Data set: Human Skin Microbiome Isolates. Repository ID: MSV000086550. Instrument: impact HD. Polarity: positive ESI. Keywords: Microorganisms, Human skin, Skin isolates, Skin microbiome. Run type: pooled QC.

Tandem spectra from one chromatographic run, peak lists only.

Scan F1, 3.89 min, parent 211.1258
mz	height
70.030	61.47
71.034	9.71
72.011	5.99
83.981	4.29
86.064	17.41
86.967	4.54
98.029	78.32
98.944	5.11
99.033	5.36
102.994	4.29
109.048	4.98
110.032	6.56
114.062	36.82
127.061	6.68
134.998	5.61
137.045	4.22
138.102	100.00
148.986	5.42
150.044	4.41
153.042	20.81
154.050	78.56
155.054	9.71
155.133	12.61
166.101	4.29
167.002	6.18
183.128	37.57
194.098	6.93
209.110	7.95
211.126	73.54

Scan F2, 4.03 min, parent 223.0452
mz	height
73.012	4.31
132.987	3.53
151.001	6.77
169.012	9.97
190.981	59.67
191.981	7.24
192.981	6.27
194.977	3.28
196.956	5.18
207.014	53.81
208.016	5.61
208.993	100.00
209.995	10.53
210.992	7.23
214.967	3.08

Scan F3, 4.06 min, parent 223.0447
mz	height
73.013	4.05
98.944	3.92
130.977	9.42
132.988	3.65
136.983	3.04
151.000	8.44
164.961	4.41
169.013	10.09
189.003	4.18
190.980	75.10
191.980	8.19
196.957	6.85
207.014	66.55
208.013	7.43
208.994	100.00
209.993	12.13
210.992	9.33
214.969	4.76

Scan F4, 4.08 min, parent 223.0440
mz	height
82.948	4.88
112.966	3.70
116.957	3.86
130.975	16.56
132.985	3.86
133.992	3.59
148.990	7.83
149.031	3.86
149.073	4.40
150.997	4.02
167.001	4.34
169.015	6.65
177.069	6.49
180.959	3.65
189.002	3.86
190.982	60.35
191.979	8.58
192.980	7.24
195.079	5.52
196.957	13.02
207.013	51.86
208.013	4.50
208.993	100.00
209.098	5.26
209.995	10.67
210.107	3.59
210.990	11.21

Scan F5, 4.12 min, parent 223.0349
mz	height
95.056	9.70
112.963	9.83
130.975	31.20
148.989	8.36
167.001	8.60
169.013	10.20
190.980	53.08
207.013	48.66
208.994	100.00
209.993	10.57
210.107	16.96

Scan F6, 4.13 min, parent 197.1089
mz	height
70.030	44.34
72.046	13.66
82.032	4.03
95.054	4.75
98.029	51.86
98.944	9.81
100.047	8.36
112.000	7.76
124.084	53.66
124.991	5.23
125.090	3.97
126.053	8.67
130.974	4.87
132.935	10.53
137.047	7.28
141.112	11.43
148.988	5.23
150.945	8.42
153.044	24.37
154.049	100.00
155.053	11.43
169.111	19.49
195.094	4.45
197.109	21.72

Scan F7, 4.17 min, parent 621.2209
mz	height
322.094	100.00
323.097	20.63
393.963	3.84
455.982	3.30
475.990	3.67
477.985	6.52
540.003	16.87
558.014	5.16

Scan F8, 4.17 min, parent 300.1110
mz	height
184.091	9.17
212.089	17.18
268.083	100.00
269.086	12.78
286.094	6.22

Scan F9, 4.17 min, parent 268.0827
mz	height
130.976	3.24
148.988	3.84
156.057	4.67
184.091	100.00
185.095	10.40
196.094	4.99
212.088	73.24
213.093	9.08
268.083	99.95

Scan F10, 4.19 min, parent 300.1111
mz	height
184.092	7.83
212.088	13.53
268.083	100.00
269.086	12.70
286.095	6.41

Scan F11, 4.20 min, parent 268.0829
mz	height
130.975	5.25
148.987	3.91
156.056	5.04
184.091	84.81
185.095	8.03
196.094	3.39
212.089	60.89
213.093	5.01
268.082	100.00

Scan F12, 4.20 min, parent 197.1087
mz	height
70.030	30.69
72.047	15.45
92.989	10.88
98.029	47.61
98.946	12.62
100.048	5.22
111.999	15.45
113.042	5.88
116.957	7.84
124.084	39.55
124.991	9.07
125.044	5.73
125.090	5.08
132.933	7.11
137.046	7.98
141.113	17.77
150.943	7.91
153.041	19.45
154.050	100.00
155.053	8.56
169.110	26.78
180.083	6.24
184.091	38.82
185.095	4.79
195.097	5.44
197.109	32.74

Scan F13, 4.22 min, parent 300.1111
mz	height
184.091	8.71
212.089	17.98
268.083	100.00
269.086	12.70
286.094	6.67

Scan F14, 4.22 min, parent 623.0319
mz	height
269.923	3.68
289.931	5.56
290.915	3.04
291.926	3.21
322.095	100.00
323.097	15.18
329.947	3.20
331.943	8.46
333.940	3.25
351.951	7.95
353.946	3.27
373.957	3.15
393.964	17.85
395.959	3.24
413.971	9.95
415.966	10.30
455.982	15.20
457.980	4.81
475.989	18.04
477.986	29.40
478.981	3.33
540.004	76.97
541.006	6.89
558.015	27.70
623.031	71.47

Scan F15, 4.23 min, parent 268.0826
mz	height
130.977	7.91
148.989	7.09
156.057	6.69
166.999	4.11
184.091	100.00
185.093	7.78
212.089	59.57
213.091	4.93
268.083	97.85

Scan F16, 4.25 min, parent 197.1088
mz	height
70.030	42.97
72.046	14.00
92.988	4.94
98.030	66.85
98.944	13.42
99.033	4.86
100.045	11.27
111.999	7.07
116.957	5.16
124.085	52.39
125.088	8.77
126.053	8.55
130.977	7.29
137.044	4.94
137.081	5.45
141.112	8.33
150.946	7.22
153.040	9.21
154.049	100.00
155.059	11.87
169.112	26.54
180.080	5.60
184.094	5.31
195.093	5.67
197.110	50.49

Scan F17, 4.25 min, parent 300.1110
mz	height
184.091	7.01
212.088	22.29
213.091	3.43
268.082	100.00
269.084	13.34
286.094	6.61

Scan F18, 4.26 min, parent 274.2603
mz	height
88.042	7.40
91.023	10.53
102.062	3.99
105.040	10.93
106.057	7.77
112.963	2.87
115.027	2.80
117.042	12.82
129.044	6.71
148.987	3.45
151.951	3.30
154.055	2.80
155.063	3.78
178.055	2.69
178.966	3.56
179.086	2.76
191.065	19.02
193.081	2.69
203.068	7.91
204.075	7.81
205.082	6.64
217.084	3.30
218.092	5.30
230.234	3.88
233.118	8.39
256.248	22.68
257.249	4.17
274.260	100.00

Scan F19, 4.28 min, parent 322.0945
mz	height
111.998	5.09
130.975	8.22
148.987	11.63
246.966	6.07
322.095	100.00

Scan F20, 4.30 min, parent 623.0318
mz	height
125.964	3.64
247.917	3.78
267.927	3.47
269.923	5.26
287.934	4.88
289.931	7.64
290.917	4.27
291.926	5.27
311.936	3.92
329.948	5.04
331.944	12.88
333.939	4.80
351.950	8.11
352.936	3.51
353.946	4.72
373.957	4.61
393.963	25.36
395.959	4.49
413.970	15.28
415.965	14.72
455.983	20.34
457.979	6.44
475.989	23.45
477.985	43.08
540.003	100.00
541.006	10.27
558.013	34.04
559.019	3.68
623.031	92.38

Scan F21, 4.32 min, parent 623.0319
mz	height
125.964	4.46
269.923	5.49
274.918	3.75
287.935	5.22
289.931	9.67
290.916	4.39
291.925	4.56
311.937	3.64
329.948	4.77
331.944	13.83
333.940	4.55
351.951	9.01
352.935	3.79
353.947	5.21
373.957	4.68
393.963	25.98
395.959	4.22
411.975	3.48
413.971	14.55
415.966	14.86
455.983	20.35
457.979	6.59
475.990	26.26
477.986	37.49
478.983	3.98
540.004	100.00
541.006	10.19
558.015	31.63
623.032	86.11

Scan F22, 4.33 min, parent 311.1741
mz	height
108.017	3.04
109.000	3.67
111.015	12.18
125.033	4.29
130.974	8.51
135.017	4.46
153.032	27.08
155.988	3.38
156.052	4.25
163.017	3.59
163.086	6.05
165.071	3.00
181.103	10.93
191.088	15.52
192.093	3.75
209.099	100.00
210.102	10.59
211.124	3.42
219.085	4.09
237.097	13.31

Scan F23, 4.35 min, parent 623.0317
mz	height
125.964	3.77
269.923	5.09
287.935	5.20
289.931	8.18
290.915	4.73
291.926	4.99
311.935	4.07
329.948	4.25
331.944	14.20
333.939	4.41
351.950	11.20
353.947	5.93
373.956	4.22
393.963	25.77
395.958	5.09
413.971	15.05
415.966	13.84
455.982	19.72
457.979	7.28
475.989	24.50
477.985	41.95
478.980	4.01
540.004	100.00
541.007	9.46
558.016	32.84
559.018	4.04
623.031	96.57

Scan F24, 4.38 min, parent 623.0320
mz	height
125.964	4.04
267.928	3.65
269.923	5.96
274.919	3.38
287.935	4.61
289.930	7.96
290.916	5.08
291.926	4.90
311.936	3.79
329.948	3.80
331.943	15.08
333.939	5.06
351.951	9.79
352.936	4.04
353.946	5.02
373.956	4.67
393.963	25.47
395.961	4.09
413.970	14.77
415.966	14.87
455.982	20.74
457.979	6.87
475.989	24.75
477.985	40.69
478.980	4.70
540.004	100.00
541.008	10.27
558.016	31.90
623.031	85.26

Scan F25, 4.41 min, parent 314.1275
mz	height
184.091	6.51
212.089	13.65
268.083	100.00
269.086	16.05
286.095	5.39

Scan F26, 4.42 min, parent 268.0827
mz	height
156.057	2.86
184.091	75.78
185.095	9.34
196.092	2.63
212.089	58.15
213.092	5.74
268.083	100.00

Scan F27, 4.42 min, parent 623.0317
mz	height
268.082	4.45
269.922	4.94
287.933	4.39
289.930	6.59
291.926	5.29
311.937	4.33
313.120	9.71
329.948	5.22
331.943	13.80
349.957	4.07
351.950	8.86
352.935	3.90
353.946	4.76
373.960	3.85
393.964	25.34
395.959	5.46
413.970	15.73
415.966	13.54
455.981	21.51
457.978	7.39
475.989	24.20
477.985	41.46
478.984	4.32
540.003	100.00
541.007	9.39
558.014	31.37
623.031	90.87

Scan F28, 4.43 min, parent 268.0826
mz	height
156.057	3.40
184.091	94.58
185.095	10.97
196.092	3.24
212.089	67.33
213.092	6.91
268.083	100.00

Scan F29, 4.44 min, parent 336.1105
mz	height
184.092	1.88
185.095	0.73
212.089	2.61
213.093	1.28
240.054	0.65
258.065	1.02
268.082	12.79
269.086	8.04
270.089	0.99
276.077	1.68
277.081	0.88
280.052	0.94
281.056	0.65
286.094	0.79
287.097	0.56
294.089	1.35
298.063	1.41
299.067	0.91
308.077	8.22
309.081	0.92
316.075	2.76
317.077	1.66
334.086	3.64
336.110	100.00

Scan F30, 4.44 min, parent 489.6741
mz	height
268.083	11.87
314.075	12.63
319.086	8.93
328.091	33.86
329.094	3.53
333.102	36.21
334.104	3.81
342.108	100.00
343.110	10.74
489.674	11.49

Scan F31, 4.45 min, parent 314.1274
mz	height
184.092	6.68
212.089	13.94
268.083	100.00
269.086	13.65
286.095	5.33

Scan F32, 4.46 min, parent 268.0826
mz	height
156.057	3.02
184.091	83.69
185.095	9.69
196.092	3.09
212.089	58.74
213.092	6.79
240.086	2.66
268.083	100.00

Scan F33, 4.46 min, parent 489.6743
mz	height
268.083	10.69
314.075	11.38
319.087	7.34
328.091	31.62
329.094	3.66
333.102	32.79
334.103	3.46
342.107	100.00
343.110	11.65
489.673	11.71

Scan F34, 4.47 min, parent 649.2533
mz	height
333.102	5.96
336.111	100.00
337.114	31.13
338.117	3.55
342.108	11.63
489.674	4.70
490.175	3.09

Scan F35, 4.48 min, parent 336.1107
mz	height
184.092	1.90
185.095	0.61
212.089	2.60
213.093	1.44
240.054	0.74
258.065	0.91
259.067	0.63
268.083	12.43
269.086	7.65
270.088	0.92
276.078	1.57
277.080	0.72
280.052	0.93
281.054	0.58
286.094	0.87
294.089	1.07
295.093	0.62
298.064	1.48
299.066	0.83
308.078	7.83
309.081	0.95
316.074	2.68
317.078	1.73
334.086	3.52
336.110	100.00

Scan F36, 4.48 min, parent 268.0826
mz	height
156.057	3.36
184.091	82.57
185.095	9.83
196.093	3.17
212.089	63.28
213.092	6.51
268.083	100.00

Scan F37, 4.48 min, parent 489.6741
mz	height
268.083	12.44
314.075	13.05
319.086	9.03
328.091	34.23
329.094	3.80
333.102	35.35
334.103	4.10
342.108	100.00
343.110	10.53
388.099	3.09
489.674	12.36

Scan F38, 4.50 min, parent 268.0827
mz	height
156.057	2.82
184.091	92.29
185.095	10.03
196.092	3.00
212.089	64.40
213.092	6.99
268.083	100.00

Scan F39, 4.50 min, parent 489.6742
mz	height
268.083	13.18
305.070	3.13
314.075	17.96
319.085	7.73
328.091	36.87
329.096	4.00
333.103	31.47
342.108	100.00
343.110	11.74
388.099	3.76
416.098	3.31
489.674	6.29

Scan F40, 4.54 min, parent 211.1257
mz	height
70.030	87.89
72.010	7.84
86.064	25.15
98.029	100.00
98.945	7.77
100.045	5.65
110.033	10.49
111.998	10.19
114.025	5.94
114.063	24.93
138.102	90.62
140.117	6.23
148.991	4.99
151.047	4.91
153.041	15.17
154.050	98.39
155.052	9.01
155.128	12.90
166.100	8.43
183.128	29.03
184.092	7.26
194.098	5.87
211.126	69.92
